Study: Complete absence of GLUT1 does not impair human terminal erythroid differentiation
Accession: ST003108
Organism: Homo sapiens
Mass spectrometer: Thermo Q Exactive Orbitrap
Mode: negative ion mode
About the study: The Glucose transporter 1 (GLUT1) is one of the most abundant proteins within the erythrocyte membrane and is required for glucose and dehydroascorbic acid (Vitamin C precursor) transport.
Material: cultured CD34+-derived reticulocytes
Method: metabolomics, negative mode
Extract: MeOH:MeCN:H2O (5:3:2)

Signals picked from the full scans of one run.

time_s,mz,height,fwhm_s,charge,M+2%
154,452.2933,1.4e4,23,-,-
154,503.2087,1.3e4,9,-,-
154,197.0134,1.3e4,6,-,-
154,217.8533,1.3e4,10,-,-
154,832.5130,1.2e4,7,-,-
154,229.1076,1.2e4,18,-,-
154,102.0181,1.2e4,6,-,-
154,844.5611,1.2e4,4,1,-
154,793.5331,1.1e4,17,-,-
154,673.4607,1.1e4,2,-,-
154,187.1330,1.1e4,12,-,-
154,820.5521,1.1e4,21,-,-
154,497.0927,1.1e4,3,-,-
154,130.9428,1.1e4,13,-,-
154,243.1234,1.1e4,12,-,-
154,791.5420,1.0e4,3,-,-
154,788.5452,9.5e3,8,-,-
154,161.9344,9.1e3,4,-,-
154,155.1065,8.8e3,5,-,-
154,163.0600,8.3e3,3,-,-
154,277.0511,7.3e3,5,-,-
155,737.5357,2.3e4,21,-,-
155,786.6723,1.9e4,10,-,-
155,744.1402,1.3e4,21,-,-
155,198.0633,1.2e4,31,-,-
155,794.5317,1.1e4,9,-,-
155,378.3038,1.1e4,4,-,-
155,179.0551,1.1e4,3,-,-
155,84.0268,9.2e3,5,-,-
155,534.3542,4.3e4,31,-,-
155,583.5124,3.1e4,3,1,-
155,401.2178,2.8e4,3,-,-
155,138.8887,2.8e4,7,-,-
155,713.4904,2.3e4,4,-,-
155,387.2031,2.1e4,3,-,-
155,194.9050,1.9e4,9,-,-
155,341.2696,1.5e4,3,-,-
155,342.1999,1.5e4,3,-,-
155,737.4965,1.3e4,13,-,-
155,125.8987,1.3e4,10,-,-
155,257.1029,1.1e4,6,-,-
155,729.6252,9.0e3,6,-,-
156,409.2728,1.9e4,2,-,-
156,619.4826,1.8e4,40,-,-
156,433.3164,1.4e4,2,-,-
156,369.3008,9.8e3,2,-,-
156,419.3007,1.5e4,5,-,-
157,570.3439,4.7e4,2,-,-
157,434.3180,4.4e4,2,1,-
157,301.2171,1.2e4,2,-,-
157,347.2602,1.5e4,5,-,-
157,221.0813,7.7e3,4,-,-
157,705.4779,1.1e4,3,-,-
157,168.0292,6.6e3,2,-,-
158,598.1304,4.4e4,2,1,-
158,298.0462,3.3e4,2,-,-
158,299.0437,3.1e4,3,-,-
158,819.5508,2.2e4,19,-,-
158,92.0200,2.1e4,2,-,-
158,809.5169,1.3e4,22,-,-
158,112.0137,1.1e4,6,-,-
158,150.0079,8.2e3,4,-,-
158,161.0444,1.0e4,17,-,-
159,711.4472,2.7e4,2,-,-
159,464.2776,2.1e4,5,-,-
159,866.4643,1.8e4,13,-,-
159,700.9842,1.2e4,7,-,-
159,427.2186,1.1e4,3,-,-
159,161.9344,9.1e3,3,-,-
159,593.3919,7.3e3,6,-,-
159,142.9235,6.1e3,5,-,-
159,515.2141,2.5e4,2,-,-
159,337.2053,9.1e3,2,-,-
159,462.1173,9.0e3,2,-,-
159,381.3739,7.7e3,5,-,-
160,397.2237,8.6e3,3,-,-
160,299.1493,7.7e3,5,-,-
160,241.1441,7.5e3,3,-,-
160,337.3114,2.4e4,3,-,-
160,738.5390,1.2e4,12,-,-
160,257.1027,8.3e3,5,-,-
160,409.2719,8.1e3,3,-,-
160,715.6096,7.2e3,3,-,-
161,195.0442,1.4e4,34,-,-
161,503.2086,8.9e3,9,-,-
161,158.0810,8.7e3,4,-,-
161,299.2588,3.9e4,3,-,-
161,476.3848,1.1e4,12,-,-
161,255.0873,8.1e3,12,-,-
162,818.5466,9.2e3,5,-,-
162,288.0723,8.3e3,7,-,-
162,240.0765,7.7e3,2,-,-
162,259.1183,7.3e3,2,-,-
162,136.0390,6.7e3,2,-,-
162,111.0073,6.7e3,5,-,-
162,131.0335,6.3e3,2,-,-
162,487.2682,8.3e3,3,-,-
162,672.9561,7.0e3,5,-,-
163,571.5121,6.8e4,2,1,-
163,726.4967,9.5e3,6,-,-
163,378.3038,7.5e3,3,-,-
163,141.9224,6.6e3,4,-,-
163,478.2935,1.2e4,6,-,-
163,98.9703,6.9e3,5,-,-
163,747.5172,2.5e4,8,-,-
163,816.5332,1.2e4,7,-,-
163,692.4700,1.1e4,8,-,-
163,431.2100,9.6e3,2,-,-
163,119.9455,9.4e3,3,-,-
163,255.1962,8.5e3,12,-,-
163,298.0465,7.4e3,3,-,-
163,130.0495,7.1e3,8,-,-
163,153.0908,6.4e3,4,-,-
163,136.9899,5.8e3,3,-,-
164,68.9941,1.9e4,82,-,-
164,92.9264,1.2e4,19,-,-
164,159.0287,1.0e4,4,-,-
164,99.0436,9.8e3,6,-,-
164,164.0342,7.4e3,4,-,-
164,140.0339,6.6e3,4,-,-
164,168.0291,8.3e3,4,-,-
164,115.0022,7.7e3,8,-,-
165,724.5219,2.8e4,16,-,-
165,381.3376,1.5e4,3,-,-
165,227.0142,1.1e4,17,-,-
165,103.0385,9.5e3,17,-,-
165,131.0336,7.7e3,4,-,-
165,183.1016,6.4e3,5,-,-
165,714.5081,5.7e4,16,-,-
165,842.5901,1.5e4,25,-,-
165,102.0181,1.2e4,8,-,-
165,225.1490,1.2e4,9,-,-
165,257.1391,1.1e4,17,-,-
165,313.1648,1.1e4,38,-,-
165,197.0134,9.5e3,27,-,-
165,227.1646,9.1e3,12,-,-
165,155.1065,9.0e3,6,-,-
165,124.0390,8.9e3,3,-,-
165,112.9977,8.3e3,12,-,-
165,294.1796,8.1e3,6,-,-
165,99.0072,8.1e3,8,-,-
165,127.0750,7.9e3,21,-,-
165,257.1027,7.8e3,2,-,-
165,227.0919,6.9e3,7,-,-
165,701.5366,1.1e4,17,-,-
165,443.2586,8.7e3,4,-,-
165,487.2680,8.0e3,7,-,-
165,581.3569,7.7e3,5,-,-
165,161.9345,7.6e3,4,-,-
165,217.1075,6.4e3,4,-,-
166,571.4361,1.4e4,3,-,-
166,745.1376,8.3e3,9,-,-
166,172.1413,7.5e3,12,-,-
166,795.5733,7.3e3,4,-,-
166,273.0978,7.0e3,6,-,-
166,692.9718,6.9e3,2,-,-
166,207.1383,6.9e3,10,-,-
166,139.0135,9.3e3,7,-,-
166,152.0340,8.7e3,7,-,-
166,96.0075,7.8e3,8,-,-
167,521.3932,3.7e4,3,-,-
167,845.5661,7.8e3,6,-,-
167,844.5613,7.3e3,4,-,-
167,715.5112,2.7e4,13,-,-
167,407.3160,2.5e4,2,-,-
167,452.2933,8.0e3,12,-,-
167,525.3101,8.0e3,6,-,-
167,548.4246,7.3e3,3,-,-
167,135.0491,6.8e3,4,-,-
168,331.2641,4.0e4,2,-,-
168,158.0810,8.1e3,4,-,-
168,702.5426,6.9e3,3,-,-
168,135.9437,6.1e3,4,-,-
168,142.9236,6.1e3,6,-,-
168,68.0125,6.1e3,4,-,-
168,190.0136,5.5e3,4,-,-
168,741.5270,3.7e4,9,-,-
168,145.0313,2.1e4,13,-,-
168,746.5132,2.0e4,13,-,-
168,271.1185,1.1e4,23,-,-
168,773.5328,1.1e4,8,-,-
168,145.0857,1.0e4,22,-,-
168,126.9345,9.5e3,7,-,-
168,788.5212,8.9e3,4,-,-
168,425.1848,8.0e3,8,-,-
168,457.2578,7.4e3,6,-,-
168,726.4969,7.2e3,2,-,-
168,497.0924,5.6e3,3,-,-
168,271.2277,5.4e3,4,-,-
169,355.2853,4.8e4,2,1,-
169,481.3320,3.2e4,3,-,-
169,427.2186,1.1e4,6,-,-
169,237.1491,9.1e3,5,-,-
169,113.0229,8.4e3,11,-,-
169,452.2779,9.6e3,8,-,-
169,145.0493,6.2e3,3,-,-
169,677.4484,1.0e4,3,-,-
169,240.0764,8.8e3,9,-,-
170,341.2696,2.3e4,2,-,-
170,299.0986,1.1e4,19,-,-
171,461.3489,9.7e3,4,-,-
171,253.0930,7.3e3,3,-,-
171,616.3582,7.3e3,2,-,-
171,598.4970,7.2e3,2,-,-
171,125.8982,1.1e4,4,-,-
171,99.0436,9.0e3,4,-,-
172,365.0881,9.2e3,3,-,-
172,311.1170,7.9e3,3,-,-
172,183.1016,6.6e3,5,-,-
172,311.2954,4.9e3,3,-,-
172,413.3382,5.9e4,2,1,-
172,399.3225,4.5e4,2,-,-
172,242.1758,2.6e4,2,-,-
172,416.3126,1.8e4,2,-,-
172,90.0082,6.3e3,4,-,-
172,217.1074,5.8e3,3,-,-
172,181.0244,4.8e3,3,-,-
172,583.3806,6.5e3,4,-,-
172,96.0075,6.3e3,2,-,-
173,596.3475,7.1e3,5,-,-
173,133.9903,1.7e4,49,-,-
173,130.0495,5.6e3,3,-,-
174,152.0010,7.5e3,8,-,-
174,163.0601,6.2e3,3,-,-
174,135.9696,6.5e4,66,-,-
174,653.4587,6.0e4,7,1,50
174,194.9049,5.7e4,3,-,-
174,755.5261,4.1e4,3,1,55
174,441.2630,3.1e4,7,1,40
174,821.6469,3.0e4,5,1,60
174,495.3176,2.3e4,2,-,-
174,427.2183,2.1e4,5,-,-
174,515.2811,2.0e4,5,-,-
174,397.2540,2.0e4,7,-,-
174,513.3573,2.0e4,4,-,-
174,313.1914,2.0e4,3,-,-
174,199.0060,2.0e4,4,-,-
174,110.9985,1.9e4,72,-,-
174,898.8140,1.8e4,2,-,-
174,605.3976,1.7e4,3,-,-
174,772.5280,1.6e4,5,-,-
174,125.8987,1.6e4,6,-,-
174,647.3056,1.5e4,4,-,-
174,707.5766,1.4e4,6,-,-
174,478.2934,1.4e4,4,-,-
174,780.5845,1.3e4,8,-,-
174,731.4360,1.3e4,10,-,-
174,236.0957,1.2e4,14,-,-
174,267.1435,1.2e4,7,-,-
174,457.2578,1.1e4,6,-,-
174,517.2781,1.1e4,3,-,-
174,179.9879,1.1e4,11,-,-
174,131.0336,9.5e3,6,-,-
174,315.1807,9.3e3,5,-,-
174,79.9558,9.3e3,11,-,-
174,100.9243,8.9e3,10,-,-
174,84.0268,8.5e3,10,-,-
174,154.9643,7.6e3,5,-,-
174,125.0593,7.0e3,8,-,-
174,719.1485,5.8e3,4,-,-
174,511.4724,5.7e4,1,-,-
174,337.2360,5.2e4,2,-,-
174,729.6250,5.1e4,2,1,-
174,301.2381,4.4e4,2,-,-
174,323.2204,3.5e4,2,-,-
174,561.4371,1.9e4,2,-,-
174,897.8129,1.8e4,2,-,-
174,131.9888,1.8e4,44,-,-
174,125.0957,1.1e4,5,-,-
174,155.1065,9.0e3,8,-,-
174,139.9976,5.9e3,6,-,-
175,180.0325,4.2e4,8,-,-
175,569.3284,2.8e4,6,1,69
175,248.9729,2.1e4,31,-,-
175,149.9932,1.4e4,30,-,-
175,231.1749,1.1e4,11,-,-
175,159.0287,9.4e3,8,-,-
175,141.9224,9.0e3,7,-,-
175,337.2056,8.4e3,4,-,-
175,241.1441,8.3e3,10,-,-
175,80.9635,8.1e3,6,-,-
175,288.0722,7.9e3,7,-,-
175,167.0190,7.8e3,19,-,-
175,399.2508,7.2e3,4,-,-
175,243.0872,5.8e3,6,-,-
175,99.0072,1.0e4,9,-,-
175,227.0142,9.2e3,27,-,-
175,141.0908,9.0e3,4,-,-
175,153.0908,7.5e3,6,-,-
175,109.0392,1.2e4,4,-,-
176,257.1028,9.0e3,12,-,-
176,138.8887,3.2e4,7,-,-
176,842.5902,1.4e4,5,-,-
176,431.2195,1.3e4,8,-,-
176,387.2934,1.2e4,12,-,-
176,139.0135,9.9e3,18,-,-
176,118.0283,9.3e3,24,-,-
176,224.0314,7.9e3,5,-,-
176,195.1381,7.4e3,4,-,-
176,173.0628,7.2e3,6,-,-
177,611.5437,4.4e4,2,1,-
177,403.3092,2.7e4,2,-,-
177,150.8882,2.6e4,8,-,-
177,118.8982,1.7e4,6,-,-
177,421.1479,8.6e3,6,-,-
177,253.0929,8.2e3,20,-,-
177,404.3278,6.4e3,5,-,-
177,170.0448,5.8e3,2,-,-
177,69.0078,4.8e3,3,-,-
177,411.1692,4.6e3,3,-,-
177,427.3536,1.9e4,2,-,-
177,413.3381,8.7e3,2,-,-
177,299.1492,8.3e3,10,-,-
177,854.5902,6.9e3,5,-,-
177,112.0025,6.3e3,3,-,-
177,156.9953,8.6e3,3,-,-
177,112.0389,7.7e3,7,-,-
177,596.1207,7.0e3,5,-,-
177,690.5823,6.7e3,3,-,-
178,491.2416,1.5e4,2,-,-
178,461.3483,8.9e3,3,-,-
178,136.0390,7.6e3,5,-,-
178,431.2103,7.0e3,3,-,-
178,213.0761,5.6e3,5,-,-
178,227.1647,5.1e3,4,-,-
178,161.0443,6.6e3,5,-,-
179,311.1169,8.2e3,7,-,-
179,393.3117,7.4e3,6,-,-
179,99.0435,9.4e3,18,-,-
179,672.4535,7.6e3,5,-,-
179,311.2954,6.9e3,12,-,-
179,242.2202,6.3e3,5,-,-
179,140.0339,4.8e3,3,-,-
180,307.2641,2.1e4,3,-,-
180,392.3196,1.4e4,26,-,-
180,687.4745,7.5e3,9,-,-
180,826.5592,7.4e3,3,-,-
180,643.5740,7.1e3,2,-,-
180,227.0920,7.0e3,11,-,-
180,179.0550,6.2e3,5,-,-
180,267.2328,2.6e4,3,-,-
180,441.1952,1.7e4,2,-,-
180,501.2163,1.4e4,2,-,-
180,672.1489,6.1e3,2,-,-
180,130.0940,5.9e3,8,-,-
180,645.1301,4.2e4,2,1,67
180,314.0775,3.2e4,3,-,-
180,315.0749,2.1e4,3,-,-
180,298.0465,7.4e3,3,-,-
180,392.2834,5.1e3,4,-,-
181,427.2337,6.5e4,2,-,-
181,68.0125,6.7e3,2,-,-
181,170.0447,6.2e3,3,-,-
181,285.2705,5.9e3,3,-,-
182,287.1135,6.3e3,9,-,-
182,585.3515,3.9e4,26,-,-
182,762.5837,1.2e4,31,-,-
182,475.3906,1.1e4,4,-,-
182,677.4491,8.8e3,6,-,-
182,112.0137,8.2e3,18,-,-
183,569.3646,2.4e4,23,-,-
183,745.1371,8.3e3,8,-,-
183,288.0725,7.4e3,3,-,-
183,367.2151,7.4e3,4,-,-
183,229.1440,7.2e3,14,-,-
183,341.1959,6.4e3,4,-,-
183,706.5713,1.5e4,46,-,-
183,146.9646,1.3e4,7,-,-
183,368.3611,1.3e4,6,-,-
183,101.0592,1.2e4,75,-,-
183,143.0336,9.7e3,5,-,-
183,765.5606,9.0e3,4,-,-
183,135.9437,8.6e3,10,-,-
183,702.5423,8.4e3,13,-,-
183,113.0229,7.7e3,6,-,-
183,99.0072,7.3e3,6,-,-
183,241.1441,7.3e3,3,-,-
183,848.4532,6.9e3,3,-,-
183,156.9952,6.9e3,3,-,-
184,126.9035,1.3e4,19,-,-
184,217.1074,7.0e3,2,-,-
184,190.0136,5.8e3,4,-,-
184,187.1329,7.1e3,10,-,-
185,367.3578,4.5e4,7,-,-
185,690.5813,9.3e3,15,-,-
185,125.8988,1.1e4,5,-,-
185,785.6694,1.5e4,19,-,-
185,561.4371,8.2e3,5,-,-
185,584.3836,7.1e3,3,-,-
185,242.2203,5.4e3,2,-,-
186,655.4225,1.6e4,2,-,-
186,476.3850,9.0e3,5,-,-
186,393.3116,7.3e3,4,-,-
186,762.5077,7.2e4,16,-,-
186,417.3222,4.3e4,2,-,-
186,393.2775,2.5e4,2,-,-
186,403.3063,1.7e4,2,-,-
186,561.3333,1.2e4,21,-,-
186,868.6066,1.1e4,14,-,-
186,84.0268,9.4e3,15,-,-
